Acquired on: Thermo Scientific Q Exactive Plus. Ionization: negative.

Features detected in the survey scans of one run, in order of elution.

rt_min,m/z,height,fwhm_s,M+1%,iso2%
13.12,572.1311,1.0e6,3,18,-
13.12,309.2073,5.2e5,5,20,-
13.12,444.3329,5.1e5,3,24,-
13.12,550.1107,4.4e5,2,-,-
13.12,614.3309,2.0e5,6,54,10
13.12,827.1873,1.4e5,3,-,-
13.12,255.2329,1.3e5,3,15,-
13.13,285.1134,3.8e5,2,-,-
13.13,577.1350,2.3e5,2,-,-
13.13,439.3654,2.0e5,2,-,-
13.13,530.3336,2.0e5,3,34,-
13.13,699.1375,1.6e5,6,-,-
13.14,190.9285,9.1e5,16,-,-
13.14,146.9386,4.9e5,17,-,-
13.14,185.9496,2.0e5,11,-,-
13.14,258.9159,1.6e5,11,-,-
13.14,977.2527,1.2e5,2,-,-
13.14,168.9867,1.2e5,10,-,-
13.14,102.9487,1.1e5,15,-,-
13.14,384.2757,1.1e5,3,-,-
13.15,229.1810,1.1e6,3,14,-
13.15,464.2782,8.3e5,3,23,-
13.15,415.2817,3.7e5,3,25,-
13.15,466.2575,2.1e5,4,24,-
13.15,443.3491,1.9e5,3,-,-
13.15,417.2860,1.3e5,3,-,-
13.15,326.9033,1.0e5,9,-,-
13.17,806.4564,5.8e5,3,48,11
13.17,656.1661,5.4e5,4,25,-
13.17,575.1195,4.6e5,3,-,-
13.17,450.2626,3.2e5,4,26,-
13.17,634.1453,2.9e5,3,16,-
13.17,467.3011,2.6e5,4,29,-
13.17,536.3133,2.3e5,7,-,-
13.17,835.4336,1.8e5,3,-,-
13.17,496.2677,1.8e5,4,27,-
13.17,391.2706,1.7e5,3,-,-
13.17,85.2716,1.5e5,3,-,-
13.17,784.4353,1.4e5,3,42,-
13.17,337.2386,1.4e5,3,-,-
13.17,389.2003,1.4e5,4,-,-
13.17,490.2553,1.2e5,3,-,-
13.17,509.2962,1.1e5,3,-,-
13.18,520.2658,2.4e5,4,-,-
13.19,508.2679,7.6e5,4,24,4
13.19,614.1226,3.7e5,3,-,-
13.19,400.3067,1.7e5,3,-,-
13.19,277.1445,1.1e5,5,-,-
13.20,636.1432,9.1e5,3,23,-
13.20,608.3180,5.3e5,3,24,-
13.20,579.3414,4.9e5,3,28,-
13.20,447.3114,4.4e5,3,-,-
13.20,470.3485,3.6e5,3,-,-
13.20,520.3640,1.6e5,4,38,-
13.20,241.1810,1.4e5,5,-,-
13.20,557.3203,1.3e5,2,-,-
13.20,402.2860,1.3e5,2,-,-
13.20,763.1717,1.3e5,5,22,-
13.20,441.2973,1.3e5,2,-,-
13.20,281.2484,1.2e5,3,-,-
13.22,464.1595,3.8e5,3,32,-
13.22,425.1488,2.3e5,3,23,-
13.22,361.1328,1.7e5,3,-,-
13.22,407.1384,1.2e5,3,-,-
13.22,151.9963,1.1e5,9,-,-
13.23,449.3271,9.9e5,3,29,5
13.23,681.1675,7.5e5,6,24,-
13.23,495.3328,7.4e5,3,32,-
13.23,720.1784,4.2e5,4,31,-
13.23,311.2229,2.2e5,4,-,-
13.23,698.1578,2.1e5,3,23,-
13.23,517.3148,1.3e5,3,28,-
13.25,402.2262,2.2e5,3,-,-
13.25,380.2441,2.2e5,2,-,-
13.25,573.3797,2.1e5,3,46,-
13.25,395.1525,2.0e5,3,-,-
13.25,431.2027,1.7e5,3,-,-
13.25,358.2599,1.4e5,2,-,-
13.25,331.2046,1.3e5,2,-,-
13.25,700.1560,8.9e5,3,-,-
13.25,767.3904,7.8e5,3,35,11
13.25,716.3709,3.9e5,3,36,-
13.25,678.1355,3.8e5,3,-,-
13.25,949.6472,3.5e5,2,-,-
13.25,689.3517,2.5e5,3,31,32
13.25,806.4021,2.1e5,3,-,-
13.25,609.4958,1.7e5,3,-,-
13.25,653.3744,1.7e5,3,-,-
13.25,341.2446,1.5e5,3,-,-
13.25,471.3498,1.3e5,6,27,-
13.25,835.3792,1.1e5,3,-,-
13.27,297.1529,7.2e5,8,19,5
13.27,124.0015,5.7e5,10,-,-
13.27,101.9808,4.8e5,10,-,-
13.27,191.0075,2.5e5,10,7,-
13.27,441.2970,1.9e5,3,-,-
13.27,402.2860,1.3e5,3,-,-
13.28,100.9335,3.8e5,20,-,-
13.28,784.2135,2.4e5,5,30,-
13.28,541.3195,2.2e5,3,33,-
13.28,550.1108,1.8e5,4,-,-
13.28,356.2806,1.8e5,3,22,-
13.28,762.1920,1.2e5,3,-,-
13.28,474.2622,1.1e5,3,-,-
13.28,465.3219,1.0e5,2,-,-
13.29,764.4292,6.1e5,2,48,12
13.29,745.1800,5.4e5,5,28,-
13.29,793.4068,2.5e5,2,36,-
13.29,80.6019,2.5e5,3,-,-
13.29,742.3861,1.9e5,2,35,-
13.29,1106.6819,1.9e5,2,60,-
13.29,538.1788,1.6e5,2,48,-
13.29,759.5333,1.1e5,6,45,-
13.29,270.2078,1.0e5,4,-,-
13.30,1132.6988,7.2e5,2,-,-
13.30,510.2891,6.7e5,3,25,-
13.30,537.2948,3.8e5,3,28,-
13.30,559.2762,3.5e5,3,29,-
13.30,552.2028,3.1e5,3,-,-
13.30,255.2329,2.4e5,3,15,-
13.30,588.2531,2.4e5,3,-,-
13.30,497.2944,1.7e5,4,28,-
13.30,515.2742,1.3e5,3,-,-
13.30,598.2077,1.2e5,3,-,-
13.31,764.1904,5.1e5,3,-,-
13.31,742.1479,1.8e5,3,-,-
13.31,562.3148,1.5e5,4,-,-
13.32,947.6469,1.0e6,3,48,19
13.32,766.5815,3.4e5,2,-,-
13.32,809.2159,3.3e5,6,-,-
13.32,572.1314,2.8e5,4,20,-
13.33,608.3181,1.2e6,6,28,8
13.33,480.3076,6.3e5,4,23,-
13.33,943.6514,2.2e5,2,-,-
13.33,848.2530,2.1e5,4,23,-
13.33,115.0766,1.9e5,2,-,-
13.33,97.4393,1.5e5,7,-,-
13.33,1103.6728,1.5e5,3,56,-
13.33,1074.6953,1.4e5,4,68,-
13.33,686.2596,1.4e5,5,27,40
13.33,135.0841,1.3e5,4,-,-
13.33,612.2596,1.2e5,5,40,-
13.33,409.2354,1.0e5,5,23,-
13.34,89.0244,5.4e5,42,-,-
13.34,557.3201,2.6e5,6,30,-
13.34,530.3025,2.4e5,6,27,33
13.34,465.3222,1.3e5,3,-,-
13.36,363.2155,7.2e5,4,22,-
13.36,299.1290,4.8e5,3,19,-
13.36,789.1929,4.2e5,3,-,-
13.36,380.2445,2.5e5,3,-,-
13.36,341.2332,2.1e5,3,-,-
13.36,966.7180,1.8e5,3,-,-
13.36,517.3541,1.5e5,4,-,-
13.36,991.6396,1.4e5,3,47,-
13.36,267.1967,1.3e5,3,-,-
13.36,845.2428,1.3e5,3,-,-
13.36,97.4393,1.1e5,3,-,-
13.36,395.1528,1.1e5,3,22,-
13.37,873.2560,1.6e5,6,-,-
13.37,471.3476,1.6e5,5,-,-
13.38,492.2735,3.4e5,4,25,-
13.38,614.1230,2.7e5,5,16,-
13.39,678.1352,6.1e5,4,18,-
13.39,529.3021,4.1e5,3,-,-
13.39,415.2703,2.8e5,2,25,-
13.39,581.0135,2.2e5,2,-,-
13.39,853.2320,1.8e5,2,27,-
13.39,647.3286,1.5e5,6,33,-
13.39,583.0104,1.4e5,2,-,-
13.39,571.1393,1.4e5,2,-,-
13.39,729.1322,1.3e5,5,-,-
13.39,676.3051,1.2e5,6,31,-
13.39,634.3339,1.2e5,3,28,-
13.39,651.1166,1.1e5,4,-,-
13.40,116.9285,1.0e6,2,-,-
13.40,329.2157,1.9e5,5,18,-
13.40,221.1548,2.6e5,2,-,-
13.40,429.2970,2.1e5,3,24,-
13.40,185.9496,1.3e5,8,-,-
13.41,439.2466,4.9e5,5,23,-
13.41,319.2280,1.2e5,4,30,-
13.41,285.2072,1.2e5,3,-,-
13.41,515.3380,1.1e5,3,-,-
13.41,173.9262,1.1e5,14,-,-
13.43,764.4295,9.0e5,3,37,11
13.43,793.4071,4.8e5,3,36,11
13.43,742.1476,4.4e5,4,25,-
13.43,469.3322,3.2e5,3,32,-
13.43,84.0078,2.5e5,22,-,-
13.43,742.3866,1.6e5,3,-,-
13.43,832.4191,1.4e5,3,47,-
13.43,341.2697,1.4e5,3,-,-
13.43,80.7134,1.2e5,3,-,-
13.43,715.3675,1.0e5,3,40,-
13.44,561.3279,8.5e5,3,30,-
13.44,635.1517,7.0e5,3,-,-
13.44,674.1627,3.2e5,3,23,-
13.44,600.3389,2.7e5,3,35,-
13.44,485.1155,1.8e5,4,32,15
